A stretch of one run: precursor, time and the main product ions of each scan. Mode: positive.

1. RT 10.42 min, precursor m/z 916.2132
609.8664 [9], 610.8732 [29], 611.8772 [100], 612.8831 [86], 613.8892 [48]
614.8945 [9], 913.4169 [4], 914.3287 [7]

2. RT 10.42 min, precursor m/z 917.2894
611.8779 [31], 612.8834 [100], 613.8890 [76], 614.8945 [17], 914.4222 [4]

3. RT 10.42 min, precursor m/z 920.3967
611.8790 [7], 612.8849 [35], 613.8908 [73], 614.8932 [94], 615.8959 [100]
616.9013 [7], 917.3459 [9]

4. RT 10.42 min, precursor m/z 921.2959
612.8807 [1], 613.8927 [7], 614.8959 [20], 615.8992 [28], 616.9009 [12]
918.3611 [1], 921.2996 [100]

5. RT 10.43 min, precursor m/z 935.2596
579.5352 [72], 623.4998 [19], 651.5295 [16], 907.7764 [7], 921.2980 [11]
924.3184 [11], 924.8033 [100], 925.3195 [67], 935.2585 [17]

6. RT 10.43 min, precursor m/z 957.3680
59.0629 [12], 579.5360 [27], 623.5052 [7], 651.5333 [7], 907.7672 [4]
921.2958 [5], 924.2999 [3], 924.8028 [55], 925.3093 [39], 935.2542 [23]
957.3679 [100]

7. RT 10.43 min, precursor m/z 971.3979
579.5364 [14], 924.8015 [37], 925.3132 [26], 935.2609 [13], 957.3706 [100]
957.7861 [18], 971.3914 [4]

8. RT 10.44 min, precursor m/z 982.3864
579.5303 [10], 924.3030 [7], 924.8046 [33], 925.3182 [20], 935.2516 [13]
957.3657 [100], 957.7831 [16], 971.7482 [12]

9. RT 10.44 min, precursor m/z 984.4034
579.5235 [5], 579.5534 [5], 924.3151 [12], 924.8049 [31], 925.3173 [16]
935.2443 [8], 935.2805 [6], 957.3605 [100], 957.7885 [12], 971.7491 [6]
982.2710 [41], 982.7877 [16], 984.3937 [14]

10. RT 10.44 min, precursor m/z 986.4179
88.1134 [13], 579.5366 [10], 922.2949 [4], 924.3219 [13], 924.8042 [36]
925.3165 [23], 935.2612 [11], 957.3588 [100], 957.7864 [15], 971.3715 [6]
971.7424 [10], 982.2654 [35], 982.3168 [7], 982.7951 [23], 984.2731 [11]
984.4016 [30], 984.7616 [4], 984.8270 [7], 986.4081 [71]

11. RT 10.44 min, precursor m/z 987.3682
88.1123 [23], 579.5224 [6], 907.7676 [4], 923.2821 [4], 924.3091 [11]
924.7982 [32], 925.3080 [13], 929.7607 [15], 935.2675 [13], 957.3640 [100]
957.7607 [6], 957.8014 [6], 971.7524 [6], 971.9054 [4], 982.2202 [4]
982.2734 [23], 982.7991 [13], 984.2727 [15], 984.3577 [7], 984.4119 [17]
984.8101 [5]

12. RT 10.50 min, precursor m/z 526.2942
385.2776 [100], 526.2983 [71]

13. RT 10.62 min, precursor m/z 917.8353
579.5359 [8], 601.5164 [18], 603.5352 [50], 605.5538 [9], 612.8813 [11]
613.8923 [83], 614.8918 [8], 629.5502 [11], 885.7932 [5], 902.8194 [100]

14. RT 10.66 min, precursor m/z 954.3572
608.5688 [11], 609.5718 [8], 652.5383 [4], 653.5357 [4], 699.4915 [4]
907.7730 [100], 937.8165 [5], 945.3792 [19], 954.3547 [100]

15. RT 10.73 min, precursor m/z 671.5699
303.2289 [4], 369.3522 [75], 666.6201 [24], 671.5755 [100]

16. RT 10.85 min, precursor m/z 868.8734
579.5329 [72], 580.5361 [96], 581.5383 [100], 583.1194 [5], 866.0551 [5]

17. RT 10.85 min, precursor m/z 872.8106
579.5347 [44], 580.5381 [100], 581.5407 [76], 601.5159 [20], 602.5200 [42]
868.8288 [6], 869.9912 [19]

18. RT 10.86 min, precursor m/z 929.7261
614.8941 [5], 871.7698 [20], 872.7747 [100], 919.3551 [7], 929.7296 [44]

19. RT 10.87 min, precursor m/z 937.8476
72.0456 [5], 88.1129 [100], 89.0715 [19], 89.1158 [11], 579.5333 [39]
607.5656 [10], 629.5504 [24], 866.8218 [6], 871.7717 [66], 872.7745 [91]
878.8208 [7], 919.3589 [4], 929.7288 [62], 930.7280 [83], 930.8428 [90]

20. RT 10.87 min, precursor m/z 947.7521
579.5288 [13], 871.7687 [6], 937.8914 [100], 947.7567 [38]

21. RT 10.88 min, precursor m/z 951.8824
102.1283 [13], 579.5346 [21], 937.8909 [100], 947.7537 [100]

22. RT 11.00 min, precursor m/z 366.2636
88.1131 [100], 301.1432 [53], 366.2663 [15]

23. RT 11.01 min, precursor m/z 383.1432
149.0258 [6], 301.1405 [64], 369.3523 [100], 380.2782 [26]

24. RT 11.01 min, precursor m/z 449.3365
59.0627 [18], 301.1415 [17], 369.3512 [12], 380.2764 [4], 383.3316 [14]
413.2658 [100]

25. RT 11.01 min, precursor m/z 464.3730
74.0977 [11], 301.1410 [17], 369.3510 [12], 383.3375 [14], 413.2654 [100]
449.3382 [10]

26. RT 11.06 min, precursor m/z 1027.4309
633.9288 [7], 634.9352 [59], 635.9397 [7], 760.0187 [9], 899.8051 [100]
1027.4314 [69]

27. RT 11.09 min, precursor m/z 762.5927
184.0721 [10], 369.3499 [23], 656.6360 [4], 661.5874 [100], 762.5920 [40]

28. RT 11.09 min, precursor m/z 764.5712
184.0726 [17], 369.3513 [15], 579.5350 [17], 623.5037 [11], 661.5873 [100]
762.5956 [82]

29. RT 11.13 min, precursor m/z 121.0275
53.0037 [2], 53.0085 [1], 54.0005 [1], 55.0224 [1], 60.0445 [3]
61.0671 [15], 65.0404 [23], 93.0364 [1], 121.0283 [100]

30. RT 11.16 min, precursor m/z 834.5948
184.0725 [31], 478.3887 [8], 492.4022 [8], 734.5671 [100], 817.8371 [4]
834.5962 [77]

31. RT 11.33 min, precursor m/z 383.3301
301.1400 [100], 380.2785 [24], 383.3306 [67]

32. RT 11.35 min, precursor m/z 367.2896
88.1128 [100], 89.1158 [39]

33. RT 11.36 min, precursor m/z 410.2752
132.1378 [44], 149.0231 [6], 150.0264 [5], 301.1413 [6], 322.3094 [9]
366.2636 [12], 367.2637 [100], 367.3666 [12], 393.2925 [5], 410.2776 [57]

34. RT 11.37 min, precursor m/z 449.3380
59.0623 [100], 367.2619 [21], 393.2877 [4], 410.2814 [27], 449.3382 [66]

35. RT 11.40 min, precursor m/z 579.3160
301.1418 [100]

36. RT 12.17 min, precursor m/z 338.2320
59.0626 [100], 60.0652 [15], 60.0831 [30], 88.1130 [5], 101.0596 [8]
149.0235 [8], 255.1455 [5], 279.1611 [6], 293.1948 [5], 303.1824 [4]
321.1910 [13], 321.3151 [5]

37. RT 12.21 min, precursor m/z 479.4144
88.1126 [100], 89.1159 [23]

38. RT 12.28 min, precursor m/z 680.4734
495.2665 [16], 551.3277 [19], 607.3906 [28], 663.4509 [100]

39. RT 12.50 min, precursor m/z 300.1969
88.1136 [14], 102.1277 [5], 130.9380 [20], 133.0855 [11], 139.9739 [6]
166.9851 [7], 167.9919 [7], 171.0235 [5], 177.1107 [5], 186.9997 [24]
188.0049 [16], 197.9485 [21], 198.9872 [11], 199.1460 [6], 199.9653 [4]
239.9968 [49], 241.1150 [5], 244.0669 [6], 247.1641 [5], 247.2450 [7]
258.0054 [5], 258.9580 [16], 265.1826 [15], 265.2179 [11], 265.2486 [13]
283.1151 [6], 283.1760 [100], 283.2269 [10], 283.2663 [41]

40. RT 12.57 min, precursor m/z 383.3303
149.0224 [64], 149.1329 [3], 157.1023 [3], 191.0757 [3], 205.0860 [10]
279.1581 [8], 301.1425 [28], 383.3309 [100]

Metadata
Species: Mus musculus
Material: retinal tissue
Sex: female
Method: QTOF positive mode
Time: 1 year old
Project: Metabolomics Workbench ST000681 - GNPS - Retinal tissue knockout to study efflux of cholesterol (AGCA1/G1 double KO - TY and LysM cre)
